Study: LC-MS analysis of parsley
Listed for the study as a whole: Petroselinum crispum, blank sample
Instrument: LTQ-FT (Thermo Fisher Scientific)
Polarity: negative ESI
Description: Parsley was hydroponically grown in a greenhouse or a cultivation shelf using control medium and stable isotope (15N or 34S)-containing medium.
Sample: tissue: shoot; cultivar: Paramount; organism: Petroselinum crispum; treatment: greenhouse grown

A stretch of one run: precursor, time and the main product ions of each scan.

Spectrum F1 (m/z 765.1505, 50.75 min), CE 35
677.0176 100.0%, 617.1592 16.0%, 635.2302 3.7%

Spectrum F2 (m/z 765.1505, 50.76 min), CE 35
678.1306 100.0%, 748.3566 12.8%, 677.0851 12.2%, 747.1796 11.9%, 705.0056 9.5%
618.1813 8.5%, 722.5329 8.1%, 706.4136 7.7%, 569.3755 7.7%, 721.4400 7.1%
589.6142 5.5%, 685.3624 5.5%, 751.1155 4.9%, 567.5594 4.2%

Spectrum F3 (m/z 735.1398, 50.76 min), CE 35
559.3798 100.0%, 691.4097 77.5%, 717.5698 67.6%, 718.2840 65.2%, 560.4739 61.0%
716.9669 57.4%, 692.2936 44.7%, 563.2822 37.7%, 675.4553 35.8%, 705.2070 27.7%
647.1597 25.3%, 663.5453 19.3%, 645.0707 18.7%, 664.4760 18.3%

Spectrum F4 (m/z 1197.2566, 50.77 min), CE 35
1178.8490 100.0%, 1179.5078 88.7%, 589.4863 45.8%, 1020.2858 38.8%, 1009.2063 31.9%
795.1427 22.8%

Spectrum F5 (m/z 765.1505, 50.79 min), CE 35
677.0432 100.0%, 617.2005 17.2%, 635.1782 4.2%

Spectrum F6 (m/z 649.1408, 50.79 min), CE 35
607.2825 100.0%, 589.1433 63.8%, 588.4184 29.1%, 606.3991 18.3%, 473.3175 13.8%
587.2751 7.4%, 630.3425 6.5%, 631.3516 5.7%, 505.5503 5.7%, 605.2438 4.7%
517.5861 3.5%

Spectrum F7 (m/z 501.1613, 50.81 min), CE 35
399.1746 100.0%, 417.1483 5.9%

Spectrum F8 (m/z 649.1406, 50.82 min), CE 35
607.1728 100.0%, 589.1565 91.7%, 606.2066 14.5%, 631.3016 12.2%, 473.2300 11.1%
588.4232 11.0%, 630.4666 9.4%, 587.5156 9.2%, 472.1136 6.4%, 505.4022 3.3%

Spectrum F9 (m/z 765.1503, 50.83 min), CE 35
677.0318 100.0%, 617.1226 15.2%, 635.1764 4.4%

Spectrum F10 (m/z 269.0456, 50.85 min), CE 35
269.0431 100.0%, 225.0878 37.8%, 183.1075 13.7%, 197.1433 13.2%, 181.0593 11.8%
227.0589 10.2%, 224.0872 8.9%, 201.0940 8.4%, 148.9785 8.4%, 150.9937 6.7%
169.1488 5.9%, 196.0062 4.3%, 117.0291 3.8%, 158.9039 3.3%

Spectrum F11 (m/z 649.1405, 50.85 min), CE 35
607.2393 100.0%, 589.3076 85.2%, 588.3669 52.5%, 606.2838 43.2%, 605.3635 18.7%
631.3744 15.3%, 587.4918 15.2%, 630.1442 9.7%, 473.3798 8.0%

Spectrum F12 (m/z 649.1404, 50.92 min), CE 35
473.5445 100.0%, 608.2701 73.7%, 631.2826 68.4%, 590.2120 58.9%, 632.2134 45.3%
588.4531 35.8%, 589.2409 35.7%, 607.2184 28.6%, 487.2515 28.4%, 606.5075 24.9%
613.3372 23.6%, 472.7304 21.1%, 587.2490 14.0%, 576.0750 13.0%

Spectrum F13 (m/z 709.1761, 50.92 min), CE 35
545.1973 100.0%, 563.2682 11.6%

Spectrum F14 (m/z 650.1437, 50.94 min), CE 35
473.2746 100.0%, 589.9614 86.5%, 632.2158 68.1%, 631.2532 66.7%, 608.2709 55.2%
474.2039 50.0%, 607.5074 41.3%, 588.1658 38.1%, 613.2733 28.3%, 605.1880 24.8%
614.4765 24.2%, 487.3435 20.4%, 576.3870 18.3%, 587.3373 15.0%

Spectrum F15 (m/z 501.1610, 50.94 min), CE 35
399.1051 100.0%, 417.1028 6.8%, 151.8628 3.2%

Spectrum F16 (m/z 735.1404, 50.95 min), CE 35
691.3222 100.0%, 647.1890 70.8%, 690.6814 35.0%, 559.2146 22.4%, 717.3315 14.6%
649.0333 7.0%, 563.3278 6.6%, 672.2618 6.5%, 615.2349 6.2%, 540.9596 5.4%
285.1223 4.1%, 705.0579 3.4%, 716.3130 3.2%

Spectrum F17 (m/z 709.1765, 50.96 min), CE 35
545.1397 100.0%, 563.2167 12.3%

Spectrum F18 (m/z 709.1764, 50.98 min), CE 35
545.1359 100.0%, 563.1085 12.5%

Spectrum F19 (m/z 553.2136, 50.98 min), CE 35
509.2526 100.0%, 399.2308 11.2%, 417.2571 6.6%, 538.3376 5.9%, 505.1120 5.3%
534.3206 5.2%, 535.1222 4.7%, 523.3536 3.1%

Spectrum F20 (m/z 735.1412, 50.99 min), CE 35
691.2671 100.0%, 647.1685 69.0%, 690.4289 18.1%, 559.3400 11.6%, 717.3724 9.9%
673.3382 9.1%, 716.2581 6.0%, 649.2584 3.4%, 660.3102 3.4%, 644.2969 3.3%
284.9545 3.2%, 712.6752 3.0%

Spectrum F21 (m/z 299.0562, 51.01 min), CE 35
284.0637 100.0%

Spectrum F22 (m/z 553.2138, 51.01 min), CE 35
509.2563 100.0%, 399.1407 6.0%, 538.3344 5.6%, 417.2444 4.3%, 505.2536 4.1%
535.0289 3.8%

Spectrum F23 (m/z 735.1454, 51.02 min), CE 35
691.2660 100.0%, 647.1354 62.5%, 690.6360 30.3%, 673.1171 15.1%, 717.3455 11.3%
559.3019 10.2%, 716.3737 6.9%, 615.3013 6.7%, 649.2268 4.5%, 558.2455 3.4%
613.4892 3.3%, 675.2913 3.1%

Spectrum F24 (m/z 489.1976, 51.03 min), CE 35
443.2412 100.0%, 285.0739 59.7%, 284.0367 13.2%, 367.1909 6.9%, 327.2522 6.0%
471.3087 5.4%, 453.2643 3.7%, 429.1741 3.4%

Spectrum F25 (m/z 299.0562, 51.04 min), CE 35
284.0805 100.0%

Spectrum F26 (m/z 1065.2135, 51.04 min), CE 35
1047.2466 100.0%, 1032.9939 66.4%, 355.2762 40.7%, 1020.1534 35.6%, 577.3029 35.0%
885.3083 30.2%, 595.4677 29.2%, 519.1804 28.1%, 473.1041 26.7%, 943.5620 23.8%
607.3053 22.3%, 871.2941 22.3%, 1037.1162 22.0%, 1018.4972 21.2%

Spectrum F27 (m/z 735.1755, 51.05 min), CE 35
691.2007 100.0%, 647.2342 38.0%, 673.1218 21.3%, 690.4609 15.1%, 559.2639 13.9%
717.2431 12.8%, 615.2144 4.8%, 285.1325 4.1%, 716.2639 3.1%

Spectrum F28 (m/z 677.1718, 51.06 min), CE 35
617.1805 100.0%, 635.1318 64.6%, 644.1683 50.9%, 299.1631 26.8%, 633.2582 26.2%
600.2322 24.2%, 575.1529 19.0%, 645.2539 5.2%, 659.2476 4.6%, 284.0764 4.3%
599.3017 3.3%, 658.3765 3.3%

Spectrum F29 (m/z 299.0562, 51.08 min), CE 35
284.0401 100.0%

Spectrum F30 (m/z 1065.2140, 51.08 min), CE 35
889.4254 100.0%, 1047.2859 37.8%, 595.2463 22.2%, 473.2402 21.9%, 902.3575 21.3%
753.3996 17.2%, 903.3297 16.2%, 943.3248 12.2%, 871.3911 12.0%, 1013.1117 11.2%
677.4779 10.7%, 727.6441 8.3%, 562.9750 8.1%, 1016.8534 7.1%
